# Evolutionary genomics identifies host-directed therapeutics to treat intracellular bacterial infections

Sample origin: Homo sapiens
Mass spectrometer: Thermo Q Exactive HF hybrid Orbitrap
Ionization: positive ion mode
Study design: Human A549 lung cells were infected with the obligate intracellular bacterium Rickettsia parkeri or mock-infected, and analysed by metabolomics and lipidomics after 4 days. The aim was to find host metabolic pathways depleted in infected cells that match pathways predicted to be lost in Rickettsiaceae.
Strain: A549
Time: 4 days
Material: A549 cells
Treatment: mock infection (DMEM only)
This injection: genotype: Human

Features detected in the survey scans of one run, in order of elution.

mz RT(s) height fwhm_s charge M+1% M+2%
329.2182 495 4.7e5 4 1 21 -
305.0693 495 4.1e5 3 - - -
206.1021 495 3.6e5 5 - - -
340.1479 495 3.2e5 3 - - -
77.0390 496 4.4e5 8 - - -
142.0474 496 4.2e5 2 - - -
121.0625 496 3.8e5 3 - - -
84.0444 496 3.4e5 6 - - -
217.5873 496 2.8e5 5 - - -
214.1051 496 2.7e5 13 - - -
100.0757 496 1.9e6 4 - - -
332.1214 496 6.8e5 3 1 14 -
382.2445 496 3.1e5 3 - - -
406.1318 496 1.4e6 3 1 15 -
195.0797 496 9.9e5 3 - - -
70.0652 496 4.6e5 3 - - -
373.2806 496 4.0e5 4 - - -
290.1821 496 3.6e5 3 - - -
291.0820 496 3.6e5 3 - - -
738.6973 496 3.2e5 3 3 120 -
314.1377 496 2.9e5 2 - - -
384.1499 496 2.8e5 4 - - -
313.0640 496 2.7e5 2 - - -
291.0945 496 2.6e5 3 - - -
603.8095 496 2.5e5 4 - - -
61.0398 497 8.2e5 6 - - -
330.1393 497 6.0e5 4 - - -
174.0892 497 2.5e5 3 - - -
262.1282 497 5.0e5 5 - - -
278.1167 498 1.7e6 3 1 10 -
269.1119 498 1.0e6 5 1 13 -
156.9637 498 8.6e5 10 - - -
279.6859 498 8.2e5 4 2 37 -
244.1290 498 6.8e5 3 1 12 -
130.0610 498 2.9e5 3 - - -
270.1447 499 2.6e6 6 1 14 -
316.2341 499 1.3e6 3 1 16 -
590.2902 499 5.9e5 3 1 30 -
156.0928 499 5.1e5 3 - - -
657.2347 499 4.8e5 7 - - -
330.1656 499 3.8e5 3 - - -
178.9456 499 2.6e5 7 - - -
77.0390 499 3.7e5 5 - - -
112.0869 499 3.1e5 4 - - -
391.2365 499 2.8e5 4 - - -
223.0747 500 3.6e5 4 - - -
318.1658 500 1.3e6 3 1 14 -
430.3021 500 1.0e6 4 1 20 -
342.1658 500 8.5e5 8 - - -
400.2188 500 5.9e5 2 1 19 -
345.1878 500 5.8e5 3 1 12 -
343.1976 500 3.4e5 4 - - -
255.0948 500 3.1e5 3 - - -
157.1699 501 5.8e5 4 1 13 -
371.1924 501 4.6e5 4 1 17 -
312.1271 501 4.1e5 4 - - -
296.1238 501 2.8e5 2 - - -
60.0445 501 2.7e5 33 - - -
90.0550 501 1.2e6 26 - - -
183.0739 501 9.7e5 4 1 8 11
232.1653 501 8.1e5 6 1 12 -
116.0164 501 6.4e5 5 - - -
297.1079 501 6.0e5 3 - - -
401.2869 501 3.8e5 3 1 18 -
88.0215 501 3.2e5 4 - - -
180.0477 501 2.9e5 3 - - -
100.0757 502 2.1e6 7 - - -
123.0552 502 2.1e6 39 1 7 -
311.1235 502 2.1e6 5 - - -
300.1916 502 8.3e5 3 1 16 -
76.0215 502 7.9e5 4 - - -
601.3342 502 6.8e5 6 1 39 -
373.2555 502 6.1e5 3 1 18 -
223.0121 502 5.8e5 4 - - -
227.1001 502 4.6e5 3 1 18 -
136.0617 502 3.6e5 25 - - -
129.1022 502 3.6e5 3 - - -
335.0046 502 3.6e5 3 - - -
100.0215 502 3.3e5 3 - - -
304.1613 502 3.3e5 3 - - -
401.2025 502 3.2e5 4 1 18 -
195.1571 502 3.1e5 42 - - -
276.1552 502 2.6e5 5 - - -
265.1215 502 1.2e6 3 1 12 -
84.0808 502 1.1e6 3 1 7 -
333.1055 502 4.9e5 4 1 21 -
204.0437 503 1.2e6 3 1 8 6
368.2290 503 4.1e5 3 - - -
328.1153 503 3.4e5 4 1 18 -
362.1378 503 7.8e5 3 1 18 -
274.1508 503 4.1e5 3 - - -
427.2655 503 3.2e5 3 - - -
214.0737 503 2.9e5 24 - - -
114.0662 503 2.5e6 8 - - -
246.1558 503 2.3e6 3 1 7 -
201.0303 503 2.2e6 3 - - -
456.3179 503 1.1e6 4 1 22 -
639.3279 503 8.1e5 3 1 42 14
383.1898 503 4.0e5 2 - - -
863.9599 503 3.8e5 4 2 100 -
303.1661 503 3.7e5 5 - - -
326.1821 503 3.7e5 2 - - -
648.3490 503 3.6e5 3 - - -
426.7630 503 3.2e5 3 - - -
419.2244 503 2.6e5 2 - - -
93.0738 504 2.3e6 5 - - -
214.0772 504 6.9e5 41 - - -
120.0032 504 4.9e5 6 - - -
77.0390 504 4.4e5 5 - - -
562.1910 505 7.3e5 3 1 25 -
250.0854 505 2.9e5 3 - - -
422.1056 505 2.4e6 4 1 15 6
401.2142 505 9.7e5 3 1 17 -
257.1732 505 7.0e5 4 2 29 -
101.5311 505 6.8e5 4 - - -
459.1820 505 6.1e5 3 1 28 -
269.1126 505 5.9e5 3 - - -
393.2495 505 4.6e5 4 1 25 -
302.1360 505 4.6e5 3 - - -
101.5333 505 4.4e5 4 - - -
186.0759 505 4.1e5 3 - - -
315.2025 505 2.5e5 4 - - -
789.2742 506 2.0e6 3 1 32 9
222.0971 506 1.7e6 3 1 10 -
204.0865 506 1.2e6 3 1 8 -
366.1392 506 7.1e5 3 1 18 -
138.0549 506 7.1e5 3 - - -
258.1099 506 6.5e5 4 - - -
96.0444 506 3.1e5 5 - - -
629.2870 506 5.7e5 3 1 31 -
526.0904 506 2.6e5 4 - - -
268.1265 506 2.3e6 4 1 13 -
262.1761 506 5.5e5 4 - - -
651.2690 506 5.0e5 3 1 19 -
144.0654 506 3.0e5 5 - - -
147.0763 506 2.8e5 4 - - -
264.1012 507 4.1e5 3 - - -
387.1868 507 3.2e5 4 - - -
757.7045 507 8.1e5 3 3 95 -
214.1016 507 7.3e5 24 - - -
216.0945 507 5.0e5 29 - - -
214.0320 507 2.8e5 12 - - -
241.6578 508 4.9e5 5 2 26 -
198.0428 508 2.6e5 3 - - -
332.1214 508 1.2e6 3 1 14 -
162.0760 508 1.1e6 5 - - -
387.2712 508 4.9e5 4 1 21 -
359.2399 508 3.8e5 3 - - -
339.1638 508 3.5e5 3 - - -
284.1840 508 3.1e5 5 2 34 -
300.1551 508 2.9e5 7 - - -
340.1977 508 2.4e5 4 - - -
252.1439 509 6.3e5 4 1 11 -
316.1501 509 6.7e5 3 - - -
341.1817 509 6.6e5 10 1 18 -
265.0892 509 6.4e5 3 - - -
385.2555 509 4.7e5 10 - - -
416.2863 509 3.6e5 4 1 23 -
87.0917 509 3.2e5 4 - - -
458.2489 509 2.5e5 3 2 43 -
267.0950 509 6.0e5 3 - - -
134.0810 509 2.5e5 6 - - -
93.0738 510 2.2e6 15 - - -
213.0844 510 1.3e6 3 - - -
274.1395 510 8.8e5 3 1 15 -
142.9480 510 8.3e5 7 - - -
164.9299 510 4.4e5 5 - - -
577.0024 510 3.5e5 3 3 105 -
61.2772 510 3.0e5 3 - - -
100.0756 510 2.0e6 9 - - -
90.9766 510 3.0e5 6 - - -
77.0390 511 4.2e5 9 - - -
287.2438 511 3.6e5 4 - - -
474.2668 511 3.4e5 5 1 32 -
97.0284 511 2.8e5 5 - - -
375.2385 511 9.6e5 4 1 25 -
175.1024 511 4.2e5 2 - - -
315.1659 511 3.5e5 3 - - -
418.2088 511 3.4e5 3 - - -
444.2566 511 2.9e5 4 - - -
218.0671 512 1.1e6 3 - - -
373.2079 512 7.4e5 4 1 24 -
188.0350 513 7.9e5 3 - - -
391.1633 513 4.3e5 3 - - -
339.1493 513 3.9e5 3 - - -
170.0785 513 3.6e5 3 - - -
172.0907 513 3.0e5 3 - - -
173.0922 513 2.4e6 7 - - -
287.1170 513 2.1e6 4 1 10 4
195.0790 513 1.9e6 3 - - -
304.1612 513 1.8e6 3 1 12 -
169.0720 513 1.4e6 3 - - -
346.1936 513 1.3e6 2 - - -
244.1290 513 1.3e6 7 1 15 -
156.0705 513 1.1e6 3 - - -
212.0591 513 1.1e6 3 - - -
175.1027 513 1.0e6 2 - - -
557.2462 513 4.9e5 3 - - -
81.0640 513 4.7e5 3 - - -
246.1556 513 3.7e5 5 - - -
